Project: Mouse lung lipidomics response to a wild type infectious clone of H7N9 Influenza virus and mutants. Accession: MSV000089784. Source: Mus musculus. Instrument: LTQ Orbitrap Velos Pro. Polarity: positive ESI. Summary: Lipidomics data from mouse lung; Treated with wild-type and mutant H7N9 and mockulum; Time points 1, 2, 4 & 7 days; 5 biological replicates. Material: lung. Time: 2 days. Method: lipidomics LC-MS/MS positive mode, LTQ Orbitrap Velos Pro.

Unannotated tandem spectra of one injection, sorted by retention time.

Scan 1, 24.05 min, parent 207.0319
	189.0795 ... 100
	192.9576 ... 99
	147.0581 ... 53
	146.1444 ... 23
	190.0643 ... 22
	125.1292 ... 19
	191.1282 ... 17
	151.1569 ... 17
	161.1727 ... 16
	171.1048 ... 16
	179.1664 ... 16
	197.0416 ... 15
	204.0232 ... 14
	121.1454 ... 11
	195.8579 ... 10
	123.1291 ... 7
	192.1159 ... 7
	135.0786 ... 5
	163.0896 ... 4

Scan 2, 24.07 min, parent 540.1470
	522.6213 ... 100
	523.3721 ... 94
	507.1685 ... 52
	495.4823 ... 42
	477.4382 ... 41
	482.3161 ... 27
	494.4778 ... 26
	521.7058 ... 22
	283.3080 ... 16
	459.4217 ... 11
	184.0664 ... 10
	417.5018 ... 9
	504.3390 ... 8
	435.2874 ... 8
	285.0629 ... 8
	498.5264 ... 8
	505.3362 ... 7
	479.3913 ... 6
	496.5940 ... 6
	405.3088 ... 6
	185.9990 ... 5
	297.8312 ... 5

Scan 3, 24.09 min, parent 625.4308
	607.2562 ... 100
	219.0916 ... 71
	440.4300 ... 53
	608.3156 ... 47
	580.5217 ... 25
	589.4686 ... 25
	565.1445 ... 24
	527.3762 ... 18
	579.5247 ... 18
	339.3241 ... 18
	562.4854 ... 17
	369.2337 ... 16
	567.3671 ... 15
	544.4648 ... 15
	405.3272 ... 14
	551.2546 ... 14
	484.7196 ... 14
	549.4398 ... 13
	453.3078 ... 12
	495.4248 ... 11
	195.1036 ... 11
	431.1462 ... 11

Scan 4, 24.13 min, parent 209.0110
	193.0037 ... 100
	191.1487 ... 44
	149.1810 ... 11
	181.1479 ... 7
	167.0559 ... 5

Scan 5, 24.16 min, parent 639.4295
	100.1122 ... 100
	583.2477 ... 32
	101.1155 ... 20
	527.1842 ... 7
	582.2491 ... 7

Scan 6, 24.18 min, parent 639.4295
	583.2758 ... 100
	621.4385 ... 26
	594.5144 ... 25
	582.3547 ... 24
	581.7055 ... 12
	579.4676 ... 12
	374.1149 ... 11
	576.4768 ... 11
	373.0749 ... 10
	622.3425 ... 10
	620.5046 ... 7
	521.2682 ... 6
	593.5095 ... 6
	630.3331 ... 6
	584.3995 ... 5
	372.0723 ... 5
	563.6061 ... 5
	383.1385 ... 5
	451.4054 ... 4
	195.0252 ... 4
	565.3454 ... 4
	580.5409 ... 4

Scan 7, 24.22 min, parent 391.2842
	279.0611 ... 100
	148.9405 ... 96
	113.0327 ... 35
	261.0105 ... 27
	166.9189 ... 19
	373.2404 ... 9
	374.2297 ... 6

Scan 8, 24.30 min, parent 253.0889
	235.1663 ... 100
	210.9399 ... 60
	195.0222 ... 47
	217.1683 ... 20
	207.1143 ... 15
	193.1021 ... 10
	168.9935 ... 8
	151.1249 ... 5
	196.9106 ... 5
	179.1606 ... 5
	149.1433 ... 5
	209.1710 ... 4
	125.1480 ... 4

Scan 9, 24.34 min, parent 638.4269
	582.2445 ... 100
	100.1122 ... 75
	526.1832 ... 31
	581.2392 ... 15
	525.1787 ... 11
	393.0862 ... 9
	101.1157 ... 6
	338.0272 ... 5
	394.0879 ... 5
	184.0735 ... 5
	337.0197 ... 5

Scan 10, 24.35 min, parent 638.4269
	582.2936 ... 100
	593.5181 ... 17
	581.1970 ... 13
	620.4040 ... 11
	583.2762 ... 9
	575.5229 ... 6
	526.3424 ... 4

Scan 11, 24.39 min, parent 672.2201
	595.0422 ... 100
	281.0510 ... 96
	297.0667 ... 80
	609.2397 ... 53
	355.0800 ... 53
	237.0540 ... 36
	577.1187 ... 36
	371.0630 ... 17
	299.1366 ... 16
	372.9828 ... 15
	654.6801 ... 14
	608.6000 ... 9
	637.0845 ... 6
	415.3201 ... 6
	593.2056 ... 5
	574.5859 ... 5
	573.4342 ... 5
	416.3066 ... 5
	655.5982 ... 4

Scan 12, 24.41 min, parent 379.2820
	379.2808 ... 100
	361.2212 ... 62
	362.2945 ... 13
	319.1770 ... 12
	321.1432 ... 7
	343.2113 ... 6
	334.2783 ... 5
	333.2456 ... 4
	123.1068 ... 4
	316.2251 ... 3
	323.2138 ... 3
	291.1803 ... 3
	338.1455 ... 3
	309.2414 ... 3
	279.2064 ... 3
	336.3593 ... 3
	251.0933 ... 3

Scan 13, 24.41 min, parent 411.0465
	217.0178 ... 100
	327.0789 ... 8

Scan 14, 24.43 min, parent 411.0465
	216.9641 ... 100
	393.1654 ... 6

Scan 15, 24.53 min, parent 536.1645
	299.0619 ... 100
	281.0513 ... 82
	149.0449 ... 63
	415.0367 ... 38
	344.9765 ... 25
	359.0287 ... 15
	221.0843 ... 13
	167.0553 ... 11
	341.0182 ... 11
	223.0634 ... 10
	326.9660 ... 9
	239.0949 ... 7
	147.0657 ... 6
	225.0428 ... 5

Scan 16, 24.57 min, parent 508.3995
	445.2679 ... 100
	307.1541 ... 38
	463.2213 ... 35
	490.3305 ... 9

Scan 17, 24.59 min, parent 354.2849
	103.0868 ... 100
	175.0699 ... 66
	337.2261 ... 33
	266.9850 ... 32
	295.2334 ... 7
	313.0978 ... 4
	309.2774 ... 4

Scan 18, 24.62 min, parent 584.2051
	373.0547 ... 100
	371.0420 ... 39
	372.0716 ... 28
	521.1550 ... 21
	223.0718 ... 5
	357.0739 ... 4
	538.5272 ... 4

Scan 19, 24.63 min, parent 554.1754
	509.4434 ... 100
	491.3442 ... 59
	537.3831 ... 51
	536.4913 ... 47
	535.6620 ... 27
	473.5305 ... 19
	508.3835 ... 18
	519.4207 ... 14
	510.3112 ... 14
	371.0378 ... 12
	449.1482 ... 9
	283.3395 ... 9
	496.3420 ... 9
	494.3725 ... 9
	431.1183 ... 9
	472.8518 ... 8
	435.3023 ... 7
	327.0798 ... 7
	311.3562 ... 7
	467.2202 ... 6
	227.1667 ... 6
	490.4348 ... 6

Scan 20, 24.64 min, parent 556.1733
	493.3464 ... 100
	539.4393 ... 88
	538.3530 ... 74
	511.2347 ... 72
	498.4450 ... 32
	475.2846 ... 27
	537.5212 ... 25
	510.4492 ... 22
	492.4725 ... 20
	451.3282 ... 12
	494.1023 ... 11
	521.4758 ... 11
	478.3651 ... 10
	195.0992 ... 10
	381.3745 ... 10
	415.3807 ... 10
	495.2202 ... 9
	435.2216 ... 9
	447.3047 ... 9
	311.3862 ... 9
	437.3728 ... 8
	509.7708 ... 8

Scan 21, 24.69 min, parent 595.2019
	494.4347 ... 100
	577.5154 ... 79
	184.0595 ... 31
	537.2347 ... 29
	559.4775 ... 26
	184.9264 ... 21
	550.4167 ... 21
	449.3199 ... 17
	535.4299 ... 17
	549.5290 ... 17
	539.3829 ... 16
	417.4744 ... 14
	576.5428 ... 14
	532.3859 ... 14
	465.3776 ... 13
	578.4453 ... 13
	288.1647 ... 11
	497.4508 ... 10
	563.5060 ... 9
	372.1237 ... 9
	401.1888 ... 9
	239.0909 ... 8

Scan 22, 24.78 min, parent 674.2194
	597.2511 ... 100
	611.2186 ... 76
	281.0374 ... 61
	299.1609 ... 60
	283.0477 ... 57
	297.0576 ... 50
	579.1559 ... 50
	656.5068 ... 44
	657.5801 ... 43
	596.5155 ... 26
	236.9987 ... 26
	357.1057 ... 22
	355.0510 ... 22
	595.1241 ... 20
	298.0039 ... 18
	356.1123 ... 17
	655.6010 ... 16
	282.0482 ... 16
	373.1686 ... 15
	375.1594 ... 13
	239.1352 ... 13
	618.3097 ... 12

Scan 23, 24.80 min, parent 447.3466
	289.0251 ... 100
	431.0468 ... 65
	141.0437 ... 58
	307.1732 ... 31
	429.2459 ... 21
	430.3645 ... 15
	387.0503 ... 9
	402.2872 ... 6
	384.2426 ... 5

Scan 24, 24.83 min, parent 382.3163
	103.0754 ... 100
	322.2122 ... 14
	364.2098 ... 5
	301.2629 ... 4

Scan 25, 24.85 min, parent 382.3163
	103.0051 ... 100
	174.9876 ... 50
	364.2646 ... 42
	337.2512 ... 35
	322.2206 ... 14
	365.2859 ... 10
	341.2041 ... 9
	319.2081 ... 4
	323.1700 ... 4
	346.3737 ... 4

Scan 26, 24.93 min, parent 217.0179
	199.0888 ... 100
	155.0411 ... 75
	157.0570 ... 71
	173.0923 ... 70
	176.0029 ... 62
	158.0791 ... 17
	175.1334 ... 15
	185.1565 ... 12
	115.0680 ... 11
	156.1809 ... 10
	129.0213 ... 7
	159.1356 ... 7
	161.1550 ... 6
	188.8410 ... 6
	72.0302 ... 5
	200.1102 ... 5
	121.0115 ... 4

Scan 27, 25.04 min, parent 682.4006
	637.3414 ... 100
	581.2806 ... 50
	353.1874 ... 31
	525.2175 ... 7

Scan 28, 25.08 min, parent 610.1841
	355.0699 ... 100
	285.0098 ... 35
	221.0842 ... 30
	149.0449 ... 21
	299.0618 ... 19
	281.0511 ... 16
	400.9848 ... 15
	239.0950 ... 14
	415.0365 ... 10
	418.9941 ... 7
	266.9991 ... 7
	344.9771 ... 5

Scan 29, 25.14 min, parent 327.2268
	250.9560 ... 100
	309.1720 ... 20
	174.9630 ... 12
	267.2052 ... 7
	291.1389 ... 6
	310.1954 ... 6
	253.1763 ... 5
	285.0418 ... 5

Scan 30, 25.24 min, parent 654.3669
	637.4199 ... 100
	591.5014 ... 25
	636.4172 ... 17
	469.5262 ... 11
	609.6241 ... 10
	596.5190 ... 8
	595.3053 ... 6
	573.5152 ... 6
	598.3923 ... 5
	610.4908 ... 5
	398.2864 ... 4
	594.4949 ... 4
	555.5360 ... 4
	550.3447 ... 4
	342.3036 ... 4

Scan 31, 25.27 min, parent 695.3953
	637.3406 ... 100
	581.2792 ... 35
	353.1884 ... 14
	184.0730 ... 7
	525.2133 ... 5
	544.5852 ... 4

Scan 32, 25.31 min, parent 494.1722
	449.3548 ... 100
	476.3701 ... 78
	445.0860 ... 45
	431.2672 ... 24
	477.1781 ... 22
	475.4019 ... 13
	478.1182 ... 10
	293.3468 ... 9
	448.1379 ... 8
	373.1515 ... 7
	141.0127 ... 7
	364.2532 ... 6
	409.1881 ... 6
	307.2482 ... 5
	434.3163 ... 5
	413.1250 ... 5
	289.1285 ... 5
	418.3172 ... 5
	392.0812 ... 5
	421.2907 ... 5
	405.8808 ... 5
	123.0233 ... 4

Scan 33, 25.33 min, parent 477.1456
	459.3992 ... 100
	460.3489 ... 94
	326.8164 ... 29
	432.2698 ... 26
	419.3774 ... 22
	417.3283 ... 20
	458.4897 ... 18
	389.1984 ... 15
	414.3939 ... 13
	433.4544 ... 10
	283.1292 ... 9
	403.3273 ... 7
	431.4858 ... 7
	435.4798 ... 6
	443.5165 ... 5
	370.1935 ... 5
	441.4356 ... 5
	372.2017 ... 5
	416.2508 ... 5
	316.7411 ... 5
	221.1441 ... 5
	349.3518 ... 5

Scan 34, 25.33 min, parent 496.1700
	184.0731 ... 100
	104.1071 ... 43
	478.3254 ... 9
	425.2686 ... 6
	355.3186 ... 6

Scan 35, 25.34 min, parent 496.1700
	478.3593 ... 100
	451.3532 ... 24
	479.3494 ... 20
	184.0149 ... 20
	433.4100 ... 13
	425.3578 ... 7
	355.3866 ... 6
	450.4653 ... 5
	447.1967 ... 4

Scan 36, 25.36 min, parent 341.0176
	341.0181 ... 100
	324.9869 ... 86

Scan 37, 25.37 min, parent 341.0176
	324.9675 ... 100
	323.1602 ... 32
	299.1667 ... 21
	281.2872 ... 19
	325.9700 ... 19
	322.2426 ... 14
	187.0399 ... 10
	285.0852 ... 9
	324.1846 ... 7
	200.9720 ... 7
	267.0927 ... 6
	215.0832 ... 5
	296.0341 ... 5
	229.1296 ... 5
	257.1456 ... 5
	295.2186 ... 4
	339.2559 ... 4
	211.0708 ... 4

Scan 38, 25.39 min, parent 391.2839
	148.9157 ... 100
	279.0906 ... 94
	113.0269 ... 37
	166.9347 ... 24
	261.0051 ... 23
	373.2776 ... 12

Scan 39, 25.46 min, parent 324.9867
	307.2149 ... 100
	289.2466 ... 13
	283.0505 ... 13
	279.1862 ... 10
	153.0961 ... 9
	280.1870 ... 7
	268.3069 ... 7
	267.1501 ... 6
	265.1384 ... 6
	281.1384 ... 6
	283.9989 ... 6
	237.2100 ... 6
	185.1099 ... 6
	225.1194 ... 5
	193.1290 ... 5
	117.0626 ... 5
	123.1649 ... 5
	269.1543 ... 5
	163.1821 ... 5
	179.0912 ... 5
	211.1783 ... 4
	127.1158 ... 4

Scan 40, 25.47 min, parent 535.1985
	517.3847 ... 100
	341.0088 ... 47
	475.3961 ... 31
	527.1830 ... 19
	518.4275 ... 18
	477.2962 ... 17
	516.5609 ... 16
	489.5114 ... 15
	491.3251 ... 13
	461.2530 ... 13
	447.4787 ... 12
	405.2324 ... 12
	488.4159 ... 11
	490.2227 ... 11
	195.1039 ... 11
	500.2585 ... 10
	450.2065 ... 10
	472.1954 ... 10
	459.3307 ... 10
	503.1113 ... 9
	341.9116 ... 9
	492.4924 ... 9

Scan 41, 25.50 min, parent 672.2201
	609.0933 ... 100
	577.1353 ... 28
	237.0500 ... 27
	355.0846 ... 20
	595.0496 ... 14
	281.0542 ... 6
	297.0883 ... 6
	386.9866 ... 5
	584.4298 ... 5
	654.2946 ... 4

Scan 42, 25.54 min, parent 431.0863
	342.9825 ... 100
	342.0030 ... 20
	341.0078 ... 16
	311.2907 ... 6

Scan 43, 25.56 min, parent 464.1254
	446.4538 ... 100
	447.1236 ... 90
	419.2523 ... 58
	445.4157 ... 23
	408.1514 ... 14
	401.2592 ... 9
	432.3626 ... 6
	113.0484 ... 5
	99.0533 ... 5
	428.4698 ... 5
	123.0453 ... 5
	405.1949 ... 5
	404.2368 ... 4
	307.3239 ... 4
	343.1112 ... 4

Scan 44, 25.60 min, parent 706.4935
	184.0923 ... 100
	688.5463 ... 27
	648.5316 ... 13
	661.5337 ... 9
	662.4664 ... 8
	521.4669 ... 7
	646.6200 ... 6
	670.4686 ... 5
	697.7498 ... 4

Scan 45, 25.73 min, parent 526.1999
	449.1135 ... 100
	508.3618 ... 28
	481.2427 ... 23
	448.2206 ... 10
	463.4317 ... 9
	507.4150 ... 8
	509.4063 ... 7
	449.7815 ... 7
	183.9946 ... 4

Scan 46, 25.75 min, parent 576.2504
	558.4323 ... 100
	559.4919 ... 62
	557.7598 ... 26
	532.4216 ... 23
	531.1657 ... 19
	392.3596 ... 17
	516.1686 ... 12
	237.1889 ... 11
	513.4720 ... 10
	371.4236 ... 9
	446.3599 ... 9
	445.2768 ... 9
	275.1457 ... 7
	518.4788 ... 7
	479.2950 ... 7
	491.1768 ... 7
	474.6795 ... 7
	251.1444 ... 7
	137.0664 ... 7
	500.0229 ... 7
	500.8792 ... 6
	458.2676 ... 6

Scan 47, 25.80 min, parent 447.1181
	361.0261 ... 100
	343.0163 ... 72
	149.0450 ... 30
	360.0287 ... 21
	359.0275 ... 21
	151.0419 ... 13
	342.0194 ... 12
	341.0161 ... 11
	225.0447 ... 8
	431.0881 ... 8
	149.0240 ... 8
	150.0435 ... 7
	167.0555 ... 7
	223.0632 ... 5
	424.7667 ... 4

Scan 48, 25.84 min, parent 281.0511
	263.1804 ... 100
	245.2986 ... 18
	264.3061 ... 12
	207.2304 ... 11
	221.2390 ... 9
	169.1398 ... 6
	225.1943 ... 6
	206.1649 ... 5
	123.0791 ... 5
	105.0788 ... 5
	239.2312 ... 5
	223.1216 ... 4
	167.1662 ... 4
	203.2522 ... 4

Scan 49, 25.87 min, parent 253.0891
	235.2131 ... 100
	210.9883 ... 86
	195.0604 ... 57
	207.2498 ... 19
	193.1169 ... 19
	217.2211 ... 16
	169.0185 ... 6
	179.1779 ... 5
	189.1300 ... 5
	236.2870 ... 4
	139.1235 ... 4
	155.1252 ... 4
	165.1672 ... 4

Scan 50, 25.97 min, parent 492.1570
	447.3152 ... 100
	474.3693 ... 46
	338.3606 ... 13
	475.4008 ... 6
	141.0047 ... 6
	473.5340 ... 5
	434.1965 ... 5
	429.3498 ... 5

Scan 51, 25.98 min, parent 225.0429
	208.9960 ... 100
	207.1673 ... 62
	183.0861 ... 33
	179.1859 ... 10
	189.1874 ... 10
	151.1259 ... 8
	137.1130 ... 7
	165.1417 ... 7
	208.2260 ... 6
	209.7877 ... 5
	109.1414 ... 5
	111.1143 ... 4

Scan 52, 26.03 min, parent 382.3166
	103.0130 ... 100
	175.0933 ... 46
	364.3027 ... 26
	337.2893 ... 24
	365.3058 ... 13
	382.3128 ... 12
	322.2269 ... 6
	346.3195 ... 5

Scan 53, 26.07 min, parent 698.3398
	597.2188 ... 100
	653.2819 ... 76
	541.1562 ... 39
	329.0957 ... 7
	409.0623 ... 6
	385.1558 ... 5

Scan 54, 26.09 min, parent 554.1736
	311.2941 ... 100
	199.1326 ... 84

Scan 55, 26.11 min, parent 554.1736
	311.2213 ... 100
	491.4027 ... 48
	199.0146 ... 40
	537.4622 ... 38
	509.4213 ... 30
	536.4523 ... 21
	431.2604 ... 13
	508.5782 ... 12
	535.4024 ... 10
	473.4202 ... 9
	496.1445 ... 8
	312.0719 ... 8
	449.2337 ... 8
	415.0913 ... 6
	510.7217 ... 5
	478.5268 ... 5
	494.2025 ... 4

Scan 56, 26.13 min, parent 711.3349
	613.4772 ... 100
	693.4047 ... 92
	666.5034 ... 74
	653.5220 ... 61
	617.4753 ... 40
	526.5629 ... 35
	675.4327 ... 29
	694.2726 ... 24
	624.3306 ... 23
	647.8212 ... 22
	671.1917 ... 21
	597.3259 ... 21
	652.6685 ... 21
	341.0734 ... 20
	587.5122 ... 19
	651.3601 ... 19
	545.5392 ... 18
	692.5881 ... 17
	635.5470 ... 16
	313.2158 ... 16
	571.2867 ... 16
	525.8815 ... 15

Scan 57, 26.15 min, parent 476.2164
	371.0552 ... 100
	355.0443 ... 20
	459.2711 ... 12
	458.3654 ... 8
	413.2165 ... 4

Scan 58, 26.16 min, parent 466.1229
	294.3155 ... 100
	312.3261 ... 51
	448.3190 ... 34
	392.2924 ... 13

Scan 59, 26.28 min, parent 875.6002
	817.5812 ... 100
	690.7354 ... 81
	857.5861 ... 54
	761.4308 ... 38
	788.5350 ... 28
	815.5166 ... 19
	816.7284 ... 18
	858.5845 ... 15
	745.6212 ... 13
	839.6208 ... 11
	689.9041 ... 11
	688.7070 ... 10
	789.5916 ... 10
	717.4186 ... 9
	763.6761 ... 8
	602.5754 ... 7
	799.6702 ... 7
	672.4960 ... 6
	619.6240 ... 6
	618.3089 ... 6
	735.3550 ... 6
	812.4905 ... 6

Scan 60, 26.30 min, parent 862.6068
	207.9979 ... 100
	677.5460 ... 21
	655.5655 ... 21
	120.9662 ... 20
	184.0729 ... 13
	775.5284 ... 13

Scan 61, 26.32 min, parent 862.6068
	817.5391 ... 100
	677.6293 ... 22
	775.5598 ... 16
	761.5178 ... 9
	844.5917 ... 8
	655.6602 ... 5
	207.9781 ... 4

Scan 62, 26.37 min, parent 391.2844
	279.1406 ... 100
	148.9841 ... 88
	113.0741 ... 36
	261.1106 ... 21
	166.9871 ... 20
	373.2593 ... 8

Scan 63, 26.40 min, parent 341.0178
	323.2345 ... 100
	281.2036 ... 85
	324.7657 ... 68
	267.1058 ... 37
	299.1573 ... 37
	326.0587 ... 32
	322.1806 ... 29
	309.3188 ... 26
	283.0568 ... 20
	280.2818 ... 19
	285.2573 ... 15
	253.1289 ... 14
	313.1780 ... 13
	295.3264 ... 12
	229.1375 ... 11
	296.3112 ... 11
	239.2196 ... 11
	209.1276 ... 10
	305.2089 ... 9
	223.1196 ... 9
	137.0912 ... 9
	282.2180 ... 8
